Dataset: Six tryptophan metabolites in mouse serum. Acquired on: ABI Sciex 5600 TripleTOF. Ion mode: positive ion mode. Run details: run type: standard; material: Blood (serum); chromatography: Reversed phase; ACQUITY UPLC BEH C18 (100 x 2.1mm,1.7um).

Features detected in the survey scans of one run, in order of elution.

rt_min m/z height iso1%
0.22 140.9936 9.8e1 -
0.22 115.9627 3.6e1 -
0.26 98.9627 1.7e2 -
0.30 392.8200 7.4e1 -
0.30 101.9394 6.2e1 -
0.30 143.0808 5.9e1 -
0.30 87.9430 4.8e1 -
0.30 129.9572 4.6e1 -
0.35 185.9260 1.6e2 -
0.35 445.1226 1.3e2 -
0.35 151.9213 9.0e1 -
0.35 210.9288 8.2e1 -
0.35 279.1597 7.0e1 -
0.35 123.0798 4.4e1 -
0.35 75.0256 4.1e1 -
0.35 284.8356 3.4e1 -
0.39 311.8788 6.4e1 -
0.39 90.9471 5.0e1 -
0.39 206.1003 3.9e1 -
0.43 273.1674 5.2e1 -
0.43 61.0070 2.8e1 -
0.48 217.1049 8.8e1 -
0.48 108.9617 8.0e1 -
0.48 129.9716 4.4e1 -
0.48 255.8348 4.2e1 -
0.52 239.0879 3.0e2 -
0.52 173.0786 1.4e2 -
0.52 332.0937 1.3e2 -
0.52 253.1788 1.2e2 -
0.52 412.7659 9.5e1 -
0.52 56.1557 7.5e1 -
0.52 62.8657 7.4e1 -
0.52 414.2702 6.8e1 -
0.52 341.8419 5.2e1 -
0.52 142.9919 4.8e1 -
0.52 184.9613 3.6e1 -
0.56 246.8614 1.0e2 -
0.56 218.9272 5.7e1 -
0.56 446.1213 3.3e1 -
0.61 237.1480 7.1e1 -
0.61 285.2786 6.5e1 -
0.61 171.9936 6.0e1 -
0.61 373.0986 6.0e1 -
0.61 363.8226 5.0e1 -
0.61 343.8400 4.6e1 -
0.61 297.8696 4.3e1 -
0.61 166.9552 4.1e1 -
0.61 74.9527 4.0e1 -
0.65 291.8611 5.0e1 -
0.65 172.9771 3.8e1 -
0.65 110.0592 2.8e1 -
0.69 310.1137 6.3e1 -
0.69 353.8310 5.7e1 -
0.69 273.8884 5.6e1 -
0.69 127.9747 5.2e1 -
0.69 241.2508 5.2e1 -
0.69 177.0893 5.0e1 -
0.69 260.8879 4.1e1 -
0.69 219.1752 3.8e1 -
0.69 425.7900 3.8e1 -
0.74 519.1361 6.3e1 -
0.74 185.1148 5.7e1 -
0.74 400.1673 4.0e1 -
0.74 61.0283 3.6e1 -
0.78 415.7996 6.8e1 -
0.82 194.1173 6.4e2 -
0.82 257.1475 1.2e2 -
0.87 110.0082 3.4e2 -
0.87 125.9860 3.2e2 -
0.87 56.9645 2.6e2 -
0.87 230.8887 2.6e2 -
0.87 61.0072 2.3e2 -
0.87 161.0124 1.8e2 -
0.87 111.0103 8.7e1 -
0.87 398.7619 8.5e1 -
0.87 385.3158 8.4e1 -
0.87 81.9370 7.1e1 -
0.87 67.0210 7.0e1 -
0.87 256.8901 6.4e1 -
0.87 276.1202 5.9e1 -
0.87 228.0848 5.3e1 -
0.87 313.8451 5.1e1 -
0.87 123.0805 4.8e1 -
0.87 88.0756 3.7e1 -
0.87 69.9933 3.6e1 -
0.91 219.8977 1.5e2 -
0.91 247.8910 8.2e1 -
0.91 453.7825 6.0e1 -
0.95 156.0422 2.9e2 -
0.95 234.0987 7.1e1 -
0.95 348.0689 7.1e1 -
0.95 111.9677 3.9e1 -
0.99 159.5693 2.7e2 -
0.99 55.0074 1.5e2 -
0.99 72.0805 4.4e1 -
0.99 181.0860 4.1e1 -
0.99 301.1459 3.9e1 -
0.99 168.9173 3.2e1 -
1.04 122.9634 3.4e2 -
1.04 68.9933 1.6e2 -
1.08 303.8853 9.2e1 -
1.08 361.2368 6.7e1 -
1.08 348.8837 6.7e1 -
1.08 226.9508 4.8e1 -
1.08 77.9984 4.0e1 -
1.12 365.1058 2.1e2 -
1.12 82.9962 1.4e2 -
1.12 178.1224 9.6e1 -
1.12 333.8139 7.7e1 -
1.12 375.8536 6.7e1 -
1.12 83.9972 5.3e1 -
1.12 109.9433 5.0e1 -
1.12 279.1604 4.7e1 -
1.12 120.9686 3.9e1 -
1.17 172.9550 1.7e2 -
1.17 183.9628 1.4e2 -
1.17 275.1631 1.2e2 -
1.17 115.9629 1.0e2 -
1.17 56.1547 6.7e1 -
1.17 146.9377 6.1e1 -
1.17 263.8995 5.0e1 -
1.21 327.0780 7.8e1 -
1.21 77.3427 4.3e1 -
1.25 179.0171 2.0e2 -
1.25 212.9349 1.6e2 -
1.25 81.6125 1.2e2 -
1.25 177.9484 9.5e1 -
1.25 194.9241 7.6e1 -
1.25 210.9515 3.6e1 -
1.30 150.9506 5.7e2 -
1.30 62.0177 2.9e2 -
1.30 145.4884 2.7e2 -
1.30 146.9854 2.7e2 -
1.30 129.0127 1.7e2 -
1.30 137.4758 1.5e2 -
1.30 193.9538 1.4e2 -
1.30 143.9902 1.4e2 -
1.30 213.9625 1.3e2 -
1.30 116.9084 1.3e2 -
1.30 137.9997 1.1e2 -
1.30 182.9424 8.1e1 -
1.30 130.0099 6.6e1 -
1.34 240.9874 6.5e2 -
1.34 167.9535 6.0e2 10
1.34 258.9587 5.9e2 14
1.34 134.9193 3.0e2 -
1.34 274.9639 2.8e2 -
1.34 225.0101 2.2e2 -
1.34 271.9674 2.1e2 -
1.34 340.8707 1.8e2 -
1.34 254.9643 1.7e2 -
1.34 323.9447 1.4e2 -
1.34 203.4511 1.3e2 -
1.34 106.4811 1.2e2 -
1.34 308.9729 1.2e2 -
1.34 58.9876 1.0e2 -
1.34 297.9625 9.8e1 -
1.34 331.8497 9.8e1 -
1.34 245.9332 9.2e1 -
1.34 228.9294 8.8e1 -
1.34 327.8834 8.5e1 -
1.34 226.0111 8.3e1 -
1.34 309.9250 7.9e1 -
1.34 102.9986 7.3e1 -
1.34 296.8793 7.2e1 -
1.34 170.9134 7.0e1 -
1.34 107.9765 6.8e1 -
1.34 371.3187 6.5e1 -
1.34 137.5024 6.3e1 -
1.34 63.8019 6.0e1 -
1.34 135.9260 5.7e1 -
1.34 224.9470 5.1e1 -
1.34 293.9259 4.8e1 -
1.34 107.4780 3.4e1 -
1.38 162.9732 3.5e2 -
1.38 180.9440 2.3e2 -
1.38 133.9478 2.3e2 -
1.38 176.9499 1.2e2 -
1.38 191.9547 1.1e2 -
1.38 243.9716 8.4e1 -
1.38 228.9643 7.4e1 -
1.38 297.0841 7.1e1 -
1.38 310.9192 6.6e1 -
1.38 374.8902 6.2e1 -
1.38 136.9559 5.8e1 -
1.43 308.9202 1.5e2 -
1.43 422.8625 1.0e2 -
1.43 319.0004 7.5e1 -
1.43 214.9690 5.7e1 -
1.43 220.9348 5.6e1 -
1.47 134.9557 5.7e2 -
1.47 486.7949 6.0e1 -
1.47 330.9042 4.8e1 -
1.51 295.9068 8.2e1 -
1.51 179.1066 3.8e1 -
1.56 95.0159 8.2e1 -
1.56 178.4932 4.6e1 -
1.56 164.9191 3.8e1 -
1.60 157.9648 6.9e1 -
1.60 146.9367 5.1e1 -
